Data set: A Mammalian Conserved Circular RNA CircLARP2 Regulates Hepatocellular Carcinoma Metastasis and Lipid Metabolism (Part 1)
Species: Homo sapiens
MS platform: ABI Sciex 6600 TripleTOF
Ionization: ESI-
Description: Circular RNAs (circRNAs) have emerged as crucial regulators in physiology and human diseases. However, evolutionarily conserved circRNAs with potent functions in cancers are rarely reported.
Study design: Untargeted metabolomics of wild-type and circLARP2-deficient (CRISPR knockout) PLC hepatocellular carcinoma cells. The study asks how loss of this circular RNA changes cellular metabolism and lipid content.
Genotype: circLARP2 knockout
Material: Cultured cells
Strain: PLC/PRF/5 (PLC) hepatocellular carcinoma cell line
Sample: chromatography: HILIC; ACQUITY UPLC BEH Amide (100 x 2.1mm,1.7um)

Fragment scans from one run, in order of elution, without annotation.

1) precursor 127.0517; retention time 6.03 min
44.9975 / 1.000

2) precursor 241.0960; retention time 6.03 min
145.0604 / 0.333, 145.0468 / 0.333, 127.0448 / 0.333, 109.0478 / 0.333, 96.9681 / 0.667, 78.9582 / 0.333, 73.0271 / 0.333, 72.9887 / 0.333, 71.0131 / 0.333, 59.0141 / 1.000,
41.9991 / 0.333, 41.0034 / 0.333

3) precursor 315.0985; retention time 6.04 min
271.0527 / 0.250, 255.2289 / 0.250, 214.0464 / 0.250, 171.0065 / 1.000, 166.0342 / 0.250, 152.9931 / 0.500, 138.0494 / 0.250, 78.9694 / 0.250, 78.9595 / 1.000

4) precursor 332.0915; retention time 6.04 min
188.9371 / 0.400, 171.0010 / 0.400, 164.0414 / 0.400, 161.0550 / 0.200, 153.9889 / 0.200, 145.0654 / 1.000, 131.0399 / 0.200, 127.0511 / 0.600, 118.0524 / 0.200, 109.0375 / 0.200,
104.0357 / 0.400, 78.9570 / 0.800, 62.9897 / 0.200

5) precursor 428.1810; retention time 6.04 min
428.1771 / 0.667, 283.9730 / 0.333, 255.1369 / 0.333, 245.0292 / 0.333, 241.9639 / 0.333, 241.0860 / 0.333, 185.0539 / 0.667, 184.0765 / 0.333, 171.0084 / 0.333, 155.0386 / 0.333,
145.0604 / 1.000, 127.0496 / 0.333, 118.0539 / 0.333, 88.0390 / 0.333

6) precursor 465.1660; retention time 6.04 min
428.1684 / 0.110, 345.1104 / 0.220, 327.1510 / 0.110, 245.0600 / 0.220, 228.0289 / 0.110, 149.0424 / 0.110, 148.0422 / 1.000, 126.0190 / 0.110, 113.0351 / 0.110, 59.0141 / 0.110,
46.9920 / 0.110

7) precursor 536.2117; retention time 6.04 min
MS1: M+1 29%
506.2252 / 0.667, 506.2062 / 0.333, 506.1935 / 1.000, 473.2039 / 0.333, 449.1710 / 0.333, 429.2041 / 0.667, 401.1414 / 0.333, 357.1082 / 0.333, 118.0508 / 0.333

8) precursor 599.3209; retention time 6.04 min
599.3146 / 1.000, 536.2230 / 0.068, 536.2068 / 0.203, 510.9594 / 0.068, 449.1650 / 0.068, 383.1313 / 0.068, 259.0865 / 0.068, 193.1047 / 0.203, 113.0740 / 0.068

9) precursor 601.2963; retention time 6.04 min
601.2942 / 1.000, 599.3318 / 0.055, 599.2836 / 0.028, 558.2451 / 0.028, 557.2562 / 0.649, 426.1646 / 0.028, 422.1478 / 0.028, 387.1712 / 0.028, 372.1736 / 0.028, 329.1491 / 0.028,
193.0910 / 0.028, 167.0424 / 0.028

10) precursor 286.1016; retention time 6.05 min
249.9720 / 0.200, 180.0345 / 0.200, 180.0251 / 0.400, 178.0097 / 0.200, 145.0688 / 0.800, 145.0570 / 0.400, 140.0393 / 0.400, 128.0350 / 0.200, 128.0302 / 0.200, 127.0543 / 0.800,
118.0615 / 0.400, 118.0539 / 0.800, 109.0463 / 1.000, 74.0259 / 1.000

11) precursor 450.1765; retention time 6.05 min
450.1721 / 1.000, 359.9977 / 1.000, 199.0664 / 1.000, 164.0432 / 1.000, 155.0824 / 1.000, 116.0714 / 1.000

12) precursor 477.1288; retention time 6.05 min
392.1639 / 0.333, 270.9394 / 0.333, 256.1344 / 0.333, 200.0649 / 0.333, 200.0530 / 1.000, 171.0800 / 0.333, 171.0635 / 0.333

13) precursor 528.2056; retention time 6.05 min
385.0425 / 0.250, 341.0269 / 0.250, 303.0459 / 0.250, 263.0757 / 0.500, 179.0517 / 0.500, 171.0727 / 0.250, 146.0640 / 0.250, 145.0621 / 1.000, 119.0299 / 0.250, 113.0276 / 0.500,
101.0237 / 0.250, 89.0213 / 0.250

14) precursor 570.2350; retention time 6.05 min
548.2803 / 0.302, 548.2507 / 1.000, 504.2291 / 0.302, 450.1900 / 0.302, 428.2178 / 0.453, 384.1992 / 0.302, 384.1799 / 0.755, 367.1351 / 0.151, 327.1663 / 0.151, 309.1574 / 0.151,
301.1483 / 0.151, 284.1364 / 0.302, 267.0975 / 0.302, 187.1164 / 0.151

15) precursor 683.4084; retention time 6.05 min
683.4071 / 0.800, 640.3865 / 0.200, 639.3948 / 1.000, 605.2839 / 0.200, 558.0028 / 0.200, 542.3184 / 0.200, 540.0400 / 0.200, 458.0622 / 0.200, 261.1306 / 0.600, 200.0470 / 0.200,
118.0462 / 0.200

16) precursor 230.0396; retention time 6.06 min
150.0220 / 0.111, 145.0521 / 0.055, 129.0388 / 0.111, 128.0336 / 0.055, 127.0513 / 0.222, 109.0465 / 0.055, 109.0406 / 0.111, 84.0419 / 0.055, 61.9912 / 1.000, 45.9975 / 0.055

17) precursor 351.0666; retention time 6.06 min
315.1656 / 0.333, 288.8864 / 0.333, 273.1531 / 0.333, 216.1240 / 0.333, 164.0434 / 0.667, 164.0362 / 1.000, 123.0072 / 0.333, 100.0362 / 0.333, 62.9931 / 0.333, 59.0120 / 0.667

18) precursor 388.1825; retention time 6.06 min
262.0241 / 1.000, 243.1415 / 0.333, 195.0547 / 0.333, 188.9316 / 0.333, 174.1095 / 0.333, 172.1110 / 0.333, 164.0362 / 0.333, 158.0981 / 0.333, 144.0773 / 0.667, 141.0173 / 0.333,
127.0513 / 0.333, 118.0525 / 0.333, 88.0391 / 0.333, 74.0248 / 0.333

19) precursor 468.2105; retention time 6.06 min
450.1816 / 0.250, 438.1793 / 0.250, 394.2123 / 0.500, 383.2336 / 0.250, 349.1425 / 0.500, 343.0518 / 0.500, 226.0897 / 0.500, 226.0771 / 0.250, 211.1089 / 1.000, 200.0532 / 0.250,
126.0192 / 0.250, 118.0510 / 0.500

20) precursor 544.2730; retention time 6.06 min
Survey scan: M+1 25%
544.2711 / 0.669, 501.2587 / 0.096, 500.2494 / 1.000, 411.1834 / 0.048, 318.0710 / 0.048, 300.1838 / 0.048, 300.1643 / 0.096, 282.1530 / 0.048, 216.1012 / 0.048, 195.0468 / 0.048

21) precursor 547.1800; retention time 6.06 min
544.2612 / 0.750, 504.2297 / 0.500, 500.2211 / 0.500, 428.2097 / 0.500, 384.1970 / 0.500, 262.0901 / 0.250, 220.0812 / 0.250, 179.0444 / 0.500, 164.0416 / 1.000, 161.0445 / 0.500,
119.0378 / 0.750, 101.0210 / 0.250, 100.0404 / 0.500, 89.0228 / 0.500

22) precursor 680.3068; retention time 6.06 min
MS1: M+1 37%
662.2941 / 0.333, 651.2821 / 0.333, 650.2999 / 1.000, 593.2730 / 0.667, 556.0137 / 0.667, 555.9773 / 0.333, 494.0242 / 0.333, 333.1487 / 0.333, 164.0344 / 0.333

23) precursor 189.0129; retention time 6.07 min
104.0372 / 0.070, 82.9762 / 0.070, 74.0236 / 0.070, 61.9912 / 1.000

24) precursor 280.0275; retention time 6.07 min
195.0468 / 1.000, 177.0438 / 0.333, 160.0013 / 0.333, 135.0530 / 0.333, 118.0525 / 0.667, 99.0087 / 0.333, 75.0085 / 1.000

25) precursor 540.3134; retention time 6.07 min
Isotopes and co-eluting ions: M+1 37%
523.2875 / 1.000, 426.2782 / 0.666, 426.2608 / 0.666, 329.2159 / 0.333, 227.1135 / 0.333, 216.1281 / 0.333, 171.0748 / 0.333, 158.0910 / 0.333, 145.0978 / 0.333, 113.0382 / 0.333,
113.0323 / 0.333

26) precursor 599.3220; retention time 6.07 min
599.3223 / 1.000, 555.3314 / 0.082, 540.3412 / 0.082, 540.3151 / 0.165, 540.2693 / 0.082, 523.2875 / 0.082, 429.9269 / 0.082, 427.2565 / 0.082, 216.1322 / 0.082, 209.1027 / 0.082,
193.0972 / 0.329, 155.0406 / 0.082, 145.0978 / 0.082

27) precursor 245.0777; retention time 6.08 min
144.0486 / 0.094, 130.0864 / 0.043, 126.0176 / 0.043, 118.0510 / 0.384, 104.0372 / 0.656, 100.0207 / 0.072, 78.9583 / 0.043, 74.0272 / 1.000, 72.0137 / 0.014, 61.9945 / 0.029,
61.9867 / 0.014, 56.0178 / 0.029, 42.9976 / 0.014, 41.9973 / 0.014

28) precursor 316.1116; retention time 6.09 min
190.0128 / 0.108, 189.0881 / 0.323, 187.1031 / 0.108, 179.1196 / 0.108, 175.0843 / 0.215, 175.0713 / 1.000, 145.0639 / 0.215, 131.0482 / 0.979, 129.0388 / 0.215, 128.0368 / 0.215,
104.0315 / 0.108, 87.0570 / 0.215, 78.9558 / 0.108, 74.0272 / 0.431

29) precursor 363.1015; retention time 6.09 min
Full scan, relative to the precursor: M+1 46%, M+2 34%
195.0566 / 1.000, 184.1053 / 0.333, 177.0438 / 0.333, 175.0620 / 0.333, 167.0335 / 0.333, 131.0530 / 0.667, 131.0417 / 0.333, 129.0148 / 0.333, 118.0433 / 0.333, 93.9916 / 0.333,
75.0134 / 1.000, 74.0224 / 0.333

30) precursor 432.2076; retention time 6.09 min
392.1644 / 0.049, 344.1613 / 0.122, 171.0784 / 1.000, 158.0910 / 0.049, 142.0571 / 0.024, 127.0893 / 0.073, 119.0347 / 0.024, 101.0224 / 0.024, 100.0404 / 0.073, 89.0214 / 0.024,
88.0457 / 0.024, 88.0404 / 0.049, 72.0447 / 0.024, 59.0131 / 0.024
